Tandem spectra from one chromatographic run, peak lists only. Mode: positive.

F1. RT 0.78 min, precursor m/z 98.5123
77.0213 (234), 79.0198 (273), 84.9616 (261), 87.0044 (659), 88.0034 (258), 88.0211 (234), 90.0063 (273), 90.9500 (187), 90.9879 (133), 95.0102 (113), 96.0103 (999), 97.0096 (414)

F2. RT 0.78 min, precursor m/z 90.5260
79.0181 (999), 79.0375 (621), 87.9863 (433), 88.0049 (503), 88.0239 (920)

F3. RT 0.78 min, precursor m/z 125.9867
79.0145 (207), 84.9589 (999), 93.9840 (230), 100.0282 (217), 102.9727 (177), 106.9485 (184), 115.0303 (197), 116.9660 (77), 124.0321 (194), 124.0587 (154), 125.9861 (160)

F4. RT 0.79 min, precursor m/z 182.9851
93.0734 (149), 97.0599 (123), 97.9695 (999), 98.9631 (140), 105.0306 (130), 105.0734 (107), 113.9659 (237), 126.0597 (114), 128.9626 (123), 137.0954 (114), 141.9584 (914), 142.0513 (137), 142.9624 (130), 146.9988 (114), 156.9709 (111), 159.9711 (450), 159.9944 (116), 160.9728 (154), 165.0942 (111), 172.0819 (151), 177.9802 (166), 178.9883 (135)

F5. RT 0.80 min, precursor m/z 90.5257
79.0203 (980), 87.0061 (430), 87.9396 (278), 88.0236 (999), 88.0665 (139), 88.0945 (171)

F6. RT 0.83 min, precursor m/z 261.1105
136.8533 (139), 137.0278 (46), 162.0076 (96), 162.0581 (118), 162.9730 (137), 163.0111 (77), 165.0916 (106), 172.1001 (98), 183.1080 (98), 184.9041 (101), 203.0367 (84), 209.9844 (106), 219.9354 (103), 225.1465 (113), 227.1658 (110), 233.0698 (132), 243.0916 (135), 245.1387 (70), 258.0963 (163), 261.1133 (999)

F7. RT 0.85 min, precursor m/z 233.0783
105.0342 (42), 143.0982 (42), 154.9868 (42), 163.0771 (33), 170.9648 (39), 172.0944 (102), 173.1013 (40), 179.0055 (40), 191.0480 (34), 193.0014 (47), 197.0188 (49), 205.0183 (62), 209.0645 (110), 210.0679 (47), 210.9968 (42), 211.1326 (52), 214.0808 (45), 214.9165 (43), 222.0664 (38), 222.1049 (39), 231.0799 (35), 233.0807 (999)

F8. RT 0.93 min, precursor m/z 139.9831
80.9473 (262), 82.0241 (232), 95.0471 (282), 97.0661 (193), 98.9554 (173), 112.9944 (198), 113.9644 (262), 115.9661 (237), 116.9665 (450), 117.9637 (262), 129.0461 (287), 130.0373 (193), 136.9930 (267), 137.9885 (237), 139.9796 (999)

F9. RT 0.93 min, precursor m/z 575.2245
94.0592 (177), 95.0878 (174), 149.0573 (158), 190.0629 (149), 233.0779 (313), 259.0876 (199), 261.0691 (208), 261.1126 (689), 262.1190 (205), 337.1095 (999), 337.2004 (168), 338.1257 (242), 363.2560 (211), 365.1350 (642), 365.1911 (171), 366.1337 (456), 367.1405 (140), 390.8156 (143), 399.0614 (146), 472.9922 (149), 531.9875 (177), 542.2859 (192)

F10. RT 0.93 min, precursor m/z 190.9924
76.9080 (148), 84.9616 (230), 111.0458 (214), 117.9767 (139), 120.0546 (255), 126.9834 (145), 130.0897 (167), 131.0186 (221), 135.1123 (129), 137.9651 (246), 143.9995 (186), 144.0655 (142), 155.1033 (167), 156.9286 (170), 166.9875 (205), 167.9784 (999), 168.9797 (425), 170.0589 (189), 173.1180 (195), 174.1485 (139), 179.0469 (180), 183.1780 (227)

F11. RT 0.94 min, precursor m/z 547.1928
133.9707 (51), 199.1708 (67), 215.0595 (66), 230.8293 (57), 233.0802 (196), 234.0818 (58), 234.1122 (58), 261.1108 (57), 280.0535 (59), 311.2789 (58), 312.0229 (66), 319.1326 (55), 336.0404 (67), 337.1054 (999), 337.1520 (72), 338.1087 (258), 339.1122 (87), 391.1103 (58), 391.9365 (60), 439.5079 (53), 505.2892 (54), 527.4893 (53)

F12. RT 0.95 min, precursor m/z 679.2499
105.0344 (134), 243.1010 (130), 261.1108 (99), 285.8592 (120), 314.9023 (105), 337.1046 (409), 338.1108 (217), 365.1344 (999), 366.1375 (298), 373.0636 (122), 407.0523 (148), 441.0473 (103), 456.0157 (107), 484.0300 (154), 524.9808 (180), 540.4586 (134), 555.5237 (103), 572.0032 (142), 591.0800 (107), 595.0453 (109), 607.1142 (146), 611.5557 (115)

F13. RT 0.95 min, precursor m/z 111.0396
74.9641 (123), 79.0198 (561), 87.0025 (377), 88.0310 (386), 96.0064 (447), 97.0278 (999), 98.0162 (421), 99.0134 (508), 99.9487 (114), 100.0153 (552), 100.0322 (579), 106.0335 (517)

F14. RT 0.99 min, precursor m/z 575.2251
159.1554 (182), 181.1867 (134), 227.1646 (158), 259.0938 (163), 261.1071 (370), 262.1151 (177), 273.0211 (134), 327.1055 (137), 332.2169 (134), 337.1032 (999), 338.1042 (212), 339.1172 (246), 359.1898 (131), 362.3166 (142), 365.1370 (763), 366.1376 (324), 400.0944 (147), 406.0979 (169), 426.2463 (155), 447.0044 (174), 540.5137 (166), 542.1929 (134)

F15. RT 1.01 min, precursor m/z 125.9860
81.0709 (284), 84.9593 (999), 88.0235 (240), 97.9885 (124), 106.9896 (262), 115.0451 (293), 116.9272 (160)

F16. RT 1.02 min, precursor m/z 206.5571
84.9616 (309), 105.0347 (999), 105.0550 (289), 125.9860 (335), 128.9557 (342), 147.9983 (243), 153.0892 (230), 160.9892 (283), 165.0014 (309), 165.9817 (276), 173.1214 (440), 174.0434 (532), 177.0808 (368), 178.9977 (342), 184.0130 (480), 186.0413 (394), 195.0459 (769), 197.0190 (270), 198.0135 (342), 204.0118 (151), 204.0572 (302), 205.0468 (309)

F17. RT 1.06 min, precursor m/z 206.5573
98.0004 (521), 105.0334 (999), 109.0664 (391), 125.9860 (109), 128.9828 (261), 137.9907 (376), 143.9986 (413), 146.9553 (384), 160.0220 (224), 163.9160 (123), 164.0535 (275), 164.0866 (130), 173.1110 (434), 177.9816 (420), 183.0945 (391), 185.9952 (203), 190.1286 (80), 195.0480 (470), 195.9459 (58), 197.0216 (217), 204.0516 (485), 204.9757 (586)

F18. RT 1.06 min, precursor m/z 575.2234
149.0621 (148), 149.0791 (180), 216.9851 (162), 217.0817 (162), 249.0452 (148), 261.1096 (275), 270.9260 (162), 337.1077 (999), 338.1087 (279), 339.1050 (152), 339.1365 (191), 357.2295 (201), 364.1810 (236), 365.1367 (981), 366.1423 (201), 367.1389 (261), 394.1239 (226), 507.0738 (191), 508.0771 (191), 525.4818 (159), 529.1068 (148), 534.0620 (166)

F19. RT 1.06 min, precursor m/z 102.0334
79.0173 (411), 82.0259 (115), 84.9593 (235), 88.0238 (999), 91.0246 (119), 97.0288 (603), 100.0342 (129)

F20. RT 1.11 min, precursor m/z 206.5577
88.9549 (777), 96.1161 (466), 105.0326 (999), 106.0355 (655), 125.9615 (566), 125.9871 (344), 137.0046 (377), 143.1196 (433), 146.0745 (477), 160.9993 (666), 165.8128 (222), 169.9888 (655), 175.9820 (244), 178.9976 (821), 186.1281 (633), 191.0481 (588), 195.0424 (821), 195.1230 (655), 197.0077 (588), 203.8756 (322), 204.0518 (799), 204.9586 (500)

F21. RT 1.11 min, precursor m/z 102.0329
79.0190 (999), 83.9785 (172), 84.9618 (512), 88.0233 (646), 90.9291 (140), 91.0239 (325), 97.0287 (137), 100.0322 (45)

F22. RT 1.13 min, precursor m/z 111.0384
79.0176 (457), 87.0080 (359), 88.0228 (783), 89.8761 (189), 90.8855 (98), 91.0277 (98), 91.9748 (91), 92.0320 (294), 97.0277 (999), 99.0150 (418), 101.0109 (346)

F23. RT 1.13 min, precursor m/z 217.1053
84.9579 (258), 99.0463 (278), 105.0336 (424), 125.0594 (210), 126.9877 (258), 131.9737 (258), 158.9248 (263), 175.9397 (273), 179.0017 (244), 180.0058 (390), 181.1225 (214), 183.1036 (526), 193.0014 (249), 195.0472 (273), 195.0674 (395), 195.9431 (288), 199.0921 (283), 199.1342 (229), 204.0516 (283), 205.0553 (278), 212.9507 (234), 217.1037 (999)

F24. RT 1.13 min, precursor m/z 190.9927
87.0451 (230), 93.0725 (182), 103.0755 (206), 115.0792 (214), 120.9733 (259), 128.9896 (275), 129.9782 (210), 130.0887 (336), 139.9783 (332), 143.9986 (251), 145.9880 (291), 149.9640 (206), 150.9664 (206), 155.1032 (194), 167.9766 (999), 168.9831 (190), 171.9932 (235), 172.0766 (247), 173.1162 (186), 175.0969 (218), 179.0505 (380), 188.0889 (263)

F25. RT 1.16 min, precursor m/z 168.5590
79.0197 (805), 97.0676 (999), 98.9563 (708), 105.9699 (680), 116.9680 (708), 128.9602 (666), 133.1030 (888), 135.0844 (930), 139.1116 (749), 141.0542 (708), 141.9777 (763), 142.1223 (749), 144.0009 (846), 144.9625 (943), 145.0023 (638), 149.9706 (763), 152.0406 (833), 153.0917 (902), 156.0728 (763), 157.0230 (624), 158.9924 (860), 166.0665 (902)

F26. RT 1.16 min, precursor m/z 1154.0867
210.0966 (214), 233.0795 (999), 234.0769 (230), 235.0498 (214), 261.1073 (230), 337.1087 (256), 497.9060 (203), 569.1531 (208), 697.0653 (208), 706.0491 (294), 836.2584 (214), 856.5432 (235), 871.9677 (240), 877.1477 (422), 904.9215 (310), 910.7682 (198), 978.4689 (235), 1002.4457 (224), 1003.2138 (192), 1026.7700 (219), 1037.5969 (256), 1119.1281 (283)

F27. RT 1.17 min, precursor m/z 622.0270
87.1137 (396), 100.8870 (420), 122.0823 (468), 149.0596 (444), 189.0389 (444), 233.0758 (539), 283.1560 (349), 288.9362 (380), 307.1497 (412), 327.0262 (428), 338.1085 (396), 339.1158 (428), 371.9926 (436), 393.9754 (380), 400.0768 (365), 413.2607 (420), 423.9997 (436), 477.5079 (468), 533.1982 (579), 540.9989 (365), 571.5794 (452), 622.0241 (999)

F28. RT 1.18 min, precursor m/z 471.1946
233.0797 (999), 234.0821 (380), 250.8683 (415), 260.2023 (435), 261.1093 (748), 261.1814 (360), 262.1204 (347), 263.1192 (313), 277.0371 (333), 295.0379 (333), 313.0984 (387), 367.0474 (353), 367.1502 (462), 368.0880 (435), 370.7744 (394), 386.9417 (435), 401.1172 (462), 404.4569 (374), 413.0316 (340), 427.0965 (380), 427.2896 (360), 429.0133 (326)

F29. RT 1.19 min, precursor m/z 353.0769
105.0326 (456), 144.1012 (525), 178.9980 (431), 190.1039 (388), 197.0077 (405), 215.0302 (388), 229.0715 (465), 237.0936 (491), 248.0797 (542), 251.0825 (465), 273.0934 (431), 294.0279 (456), 295.0477 (999), 308.2449 (405), 309.9437 (379), 311.1314 (439), 313.0589 (405), 333.3631 (396), 334.1004 (396), 334.2167 (388), 351.2112 (413), 353.0813 (431)

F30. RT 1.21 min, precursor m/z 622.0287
105.0286 (305), 186.9645 (389), 191.9615 (257), 232.9151 (250), 261.1043 (375), 282.0098 (264), 283.0057 (270), 307.0906 (236), 308.1437 (354), 309.9437 (347), 337.1053 (243), 339.1050 (354), 351.9656 (361), 353.1901 (319), 398.9659 (291), 463.9895 (430), 540.0148 (264), 548.0512 (423), 578.3877 (250), 582.6990 (298), 596.2048 (361), 622.0352 (999)

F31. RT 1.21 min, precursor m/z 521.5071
97.0285 (775), 160.9867 (510), 196.9881 (530), 225.0838 (550), 249.9182 (459), 275.1112 (449), 295.0791 (449), 295.1574 (550), 311.1700 (693), 313.0633 (520), 324.8441 (489), 330.8704 (642), 365.1214 (999), 383.1406 (764), 442.4846 (550), 450.5340 (581), 453.9418 (652), 476.4878 (560), 498.4877 (693), 499.0027 (693), 507.4903 (662), 519.0209 (571)

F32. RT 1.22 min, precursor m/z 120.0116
97.0253 (999), 101.9863 (450), 120.0131 (431)

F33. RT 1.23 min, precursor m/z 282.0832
105.0387 (309), 139.1093 (394), 149.0572 (519), 173.0952 (237), 180.9886 (204), 191.1771 (315), 201.0352 (289), 203.0870 (453), 209.1870 (256), 216.8795 (237), 219.1164 (315), 223.0971 (283), 229.0352 (256), 241.0344 (237), 241.0560 (270), 247.0723 (223), 258.1185 (250), 262.0752 (309), 263.1642 (309), 265.1774 (394), 265.2555 (270), 282.0852 (999)

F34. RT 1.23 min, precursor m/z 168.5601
81.0707 (766), 83.0482 (714), 86.9597 (857), 95.0838 (766), 97.9925 (714), 105.0305 (610), 107.9645 (714), 118.9698 (766), 125.9904 (999), 128.0204 (688), 128.0789 (714), 137.9883 (779), 140.0277 (675), 141.0572 (662), 144.9592 (753), 144.9975 (779), 151.1178 (753), 157.9962 (857), 158.0762 (895), 166.0176 (636), 166.0569 (947), 166.9758 (818)

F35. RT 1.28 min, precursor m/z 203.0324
84.9579 (519), 88.0776 (279), 100.0500 (488), 107.0533 (527), 115.1261 (209), 115.9831 (325), 116.9831 (410), 130.0870 (341), 132.9737 (465), 142.0938 (364), 143.9978 (999), 144.1011 (287), 157.0828 (426), 162.0062 (767), 167.1055 (403), 168.0140 (380), 171.0765 (364), 181.0107 (403), 181.0421 (248), 186.0060 (333), 186.9616 (395), 191.0232 (534)

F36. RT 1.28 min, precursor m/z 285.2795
133.0883 (999), 139.1092 (360), 163.0719 (344), 172.0583 (344), 179.0865 (393), 197.0103 (393), 203.9237 (410), 214.1941 (344), 215.0300 (360), 222.1255 (426), 225.0747 (385), 225.0986 (360), 227.0566 (369), 239.1613 (549), 244.9206 (475), 245.0358 (467), 249.0387 (393), 255.0198 (500), 257.0382 (418), 267.0585 (377), 268.1415 (434), 283.2597 (483)

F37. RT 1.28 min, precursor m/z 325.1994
99.0423 (449), 105.0366 (719), 114.0874 (561), 138.9803 (561), 189.1373 (595), 206.9243 (449), 217.0757 (685), 230.0805 (584), 233.0697 (999), 239.1305 (471), 240.0538 (449), 249.0889 (584), 255.1469 (618), 275.9261 (449), 279.0452 (494), 285.0258 (494), 285.2753 (853), 292.1115 (550), 296.0973 (606), 306.1574 (550), 307.0486 (685), 309.0865 (595)

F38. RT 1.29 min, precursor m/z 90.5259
81.5206 (437), 88.0216 (999), 88.6289 (94), 90.5272 (431)

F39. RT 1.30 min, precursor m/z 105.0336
77.0404 (741), 79.0197 (752), 81.0187 (598), 90.0231 (628), 95.0509 (525), 105.0320 (999)

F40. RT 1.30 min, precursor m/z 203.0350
84.9603 (572), 95.0489 (527), 97.0990 (618), 101.0608 (608), 114.0853 (436), 121.1373 (363), 125.0571 (490), 141.9777 (445), 143.9993 (999), 148.0273 (500), 150.9809 (436), 154.0649 (463), 156.9732 (427), 158.0036 (481), 159.0751 (409), 162.0039 (390), 175.0363 (409), 180.9752 (636), 181.9528 (572), 184.1262 (418), 192.0936 (581), 198.1281 (463)

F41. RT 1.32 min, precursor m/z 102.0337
79.0169 (567), 80.0197 (125), 82.0223 (78), 84.9597 (78), 88.0224 (999), 90.0194 (124), 91.0239 (96), 92.0034 (49), 97.0290 (371), 97.0892 (103), 100.0302 (200)

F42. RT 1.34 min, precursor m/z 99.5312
82.0168 (670), 88.0291 (999), 97.0276 (755)

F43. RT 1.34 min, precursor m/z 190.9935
84.9569 (189), 88.0738 (193), 105.9781 (249), 107.9568 (186), 115.0728 (230), 121.9791 (200), 125.9849 (171), 126.9538 (167), 130.0901 (171), 131.0844 (330), 136.9487 (178), 139.9813 (305), 143.9651 (197), 143.9994 (275), 148.9771 (178), 149.9634 (193), 162.0028 (186), 167.9770 (999), 168.9758 (308), 169.9835 (186), 177.1099 (245), 177.9709 (189)

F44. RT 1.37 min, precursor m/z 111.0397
79.0162 (72), 87.0042 (248), 88.0221 (999), 97.0252 (932), 98.9711 (77), 99.0124 (234), 99.1135 (140), 106.0272 (248), 111.0436 (248)

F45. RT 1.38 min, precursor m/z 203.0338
83.0156 (288), 84.9560 (153), 97.9921 (405), 98.9889 (486), 100.9669 (360), 101.0620 (531), 105.0305 (522), 122.0603 (396), 123.1214 (396), 130.0824 (432), 143.9964 (612), 145.0142 (414), 146.0432 (45), 162.0056 (999), 167.1440 (306), 179.1211 (594), 180.0205 (414), 190.9462 (126), 201.0944 (441)

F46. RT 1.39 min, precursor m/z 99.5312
87.0061 (999), 88.0253 (960), 97.0294 (819)

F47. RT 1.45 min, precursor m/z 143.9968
74.9657 (341), 84.0477 (235), 84.9610 (999), 85.0606 (349), 98.9652 (463), 104.0082 (252), 104.9532 (41), 122.0253 (357), 125.0616 (479), 125.0949 (349), 125.9849 (715), 126.1088 (260), 127.0819 (463), 140.9468 (398), 140.9822 (309), 143.9979 (333)

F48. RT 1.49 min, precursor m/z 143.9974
84.0458 (491), 84.9617 (548), 97.1009 (451), 99.0462 (459), 101.0747 (419), 102.0084 (491), 102.9705 (556), 109.0663 (467), 114.9661 (387), 116.0045 (330), 116.9636 (346), 125.0325 (185), 125.9855 (508), 127.0078 (185), 127.0391 (508), 143.9958 (999)

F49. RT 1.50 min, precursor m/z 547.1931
85.0275 (92), 153.0203 (77), 233.0797 (98), 234.0809 (86), 274.9297 (87), 291.0251 (78), 306.9546 (78), 317.1676 (77), 337.1053 (999), 337.1671 (86), 338.1062 (166), 361.1971 (80), 362.0024 (94), 365.1299 (89), 395.7989 (84), 410.0658 (109), 417.1579 (103), 421.1429 (80), 489.0728 (92), 521.9870 (92), 528.9143 (95), 531.0243 (100)

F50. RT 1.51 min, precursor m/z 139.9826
82.0284 (613), 91.0523 (242), 95.0838 (135), 98.9554 (274), 98.9849 (200), 99.9546 (274), 115.9681 (172), 116.9649 (516), 117.9679 (321), 121.9711 (214), 126.9608 (135), 128.9873 (228), 139.9825 (999)

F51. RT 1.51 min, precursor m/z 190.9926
81.0724 (269), 102.0575 (253), 116.0024 (201), 125.9748 (269), 130.0843 (415), 143.9985 (186), 144.0619 (237), 145.0191 (217), 148.0975 (174), 149.0329 (213), 149.9640 (237), 155.1056 (182), 156.1100 (194), 158.0511 (221), 162.0060 (178), 167.9789 (999), 168.9787 (363), 169.9731 (194), 172.1365 (265), 173.1161 (253), 179.0759 (253), 180.0190 (320)

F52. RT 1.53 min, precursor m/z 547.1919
198.9601 (61), 224.0795 (74), 233.0764 (296), 288.1222 (56), 291.0590 (71), 306.9162 (71), 320.9212 (77), 321.0886 (100), 335.1731 (55), 337.0612 (70), 337.1033 (999), 338.1075 (170), 338.1864 (65), 339.1086 (91), 393.8552 (56), 452.2147 (66), 457.9106 (75), 467.2538 (64), 500.9939 (77), 515.1910 (66), 518.9479 (61), 544.9831 (62)

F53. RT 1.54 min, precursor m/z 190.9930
84.9597 (209), 87.0472 (320), 98.9552 (242), 101.8579 (427), 102.0516 (262), 105.0285 (267), 106.0374 (276), 121.9765 (340), 123.0420 (354), 130.0859 (650), 138.9803 (257), 139.9821 (242), 149.0620 (325), 149.9682 (437), 158.9648 (257), 166.9824 (320), 167.9769 (999), 169.0619 (335), 169.9523 (218), 179.0679 (373), 188.1215 (310), 190.9929 (257)

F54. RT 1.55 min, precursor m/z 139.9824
80.9472 (422), 82.0272 (630), 82.8671 (44), 96.9697 (194), 98.9612 (267), 113.9643 (199), 121.9747 (611), 126.0217 (330), 139.9817 (999)

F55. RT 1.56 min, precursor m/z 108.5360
90.9556 (661), 96.0050 (619), 97.0285 (619), 98.0141 (999), 106.0313 (915)

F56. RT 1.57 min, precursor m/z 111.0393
79.0197 (290), 87.0005 (215), 87.8948 (212), 88.0223 (999), 88.0739 (51), 96.0081 (270), 97.0284 (278), 99.0118 (219), 100.0361 (270), 100.9889 (121), 111.0415 (176)

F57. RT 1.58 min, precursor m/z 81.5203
79.0171 (999), 79.2851 (248)

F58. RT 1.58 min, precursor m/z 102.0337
78.9402 (158), 78.9738 (158), 79.0170 (948), 80.0215 (167), 84.9579 (131), 87.9806 (89), 88.0242 (999), 88.0459 (69), 91.0855 (57), 97.0293 (817), 98.0496 (54), 99.9049 (45), 99.9904 (57)

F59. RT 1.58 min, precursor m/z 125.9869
84.9586 (999), 88.9924 (254), 93.8567 (51), 97.0677 (152), 97.9886 (198), 102.9682 (188), 106.0232 (249), 112.0326 (259), 119.9978 (188), 124.0497 (345)

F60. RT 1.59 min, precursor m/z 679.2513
249.0357 (124), 262.9482 (131), 265.7736 (120), 313.1933 (142), 320.8074 (109), 337.1050 (641), 337.1928 (124), 365.1348 (999), 366.1369 (238), 379.0277 (142), 392.9090 (116), 451.0235 (122), 482.9498 (118), 487.1007 (120), 517.1562 (111), 533.3407 (113), 546.0236 (124), 551.0245 (120), 556.2687 (142), 568.7549 (131), 602.0200 (107), 651.5618 (135)

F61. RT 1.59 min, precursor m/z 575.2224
233.0775 (152), 249.0827 (112), 261.1076 (543), 268.9072 (112), 276.8914 (112), 293.9153 (115), 327.2132 (133), 337.1045 (812), 337.1587 (173), 362.2218 (117), 365.1331 (999), 366.1399 (220), 434.0652 (129), 451.4964 (119), 464.0320 (112), 472.9311 (129), 490.9212 (122), 495.3716 (140), 502.9496 (178), 509.5792 (124), 520.0040 (119), 529.0790 (115)

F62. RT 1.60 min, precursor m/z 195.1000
98.9790 (240), 105.0326 (170), 126.9698 (210), 129.9578 (176), 133.0906 (150), 135.1121 (150), 136.0728 (350), 138.0654 (160), 146.0312 (186), 147.9572 (133), 148.0297 (160), 153.9440 (170), 160.9816 (216), 164.0713 (170), 167.0747 (186), 167.9728 (173), 170.9751 (153), 171.9650 (183), 172.0974 (176), 176.9644 (216), 184.1208 (150), 195.0961 (999)

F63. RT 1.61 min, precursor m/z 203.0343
84.9634 (269), 95.0838 (537), 96.9600 (591), 105.0285 (430), 130.0802 (580), 142.0630 (215), 143.9973 (473), 145.0167 (354), 162.0040 (988), 163.0059 (548), 164.9893 (559), 169.0852 (516), 169.1240 (548), 175.1047 (398), 178.9981 (644), 179.9390 (999), 180.0217 (473), 181.0368 (258), 185.0257 (311), 185.9680 (322), 186.9535 (387), 196.1016 (569)

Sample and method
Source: Homo sapiens
Instrument: maXis (Bruker Daltonics maXis series)
Preparation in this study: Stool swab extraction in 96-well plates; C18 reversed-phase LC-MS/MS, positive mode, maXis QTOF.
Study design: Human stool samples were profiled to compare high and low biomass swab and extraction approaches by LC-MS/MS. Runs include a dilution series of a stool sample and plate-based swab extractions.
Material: human stool
Project: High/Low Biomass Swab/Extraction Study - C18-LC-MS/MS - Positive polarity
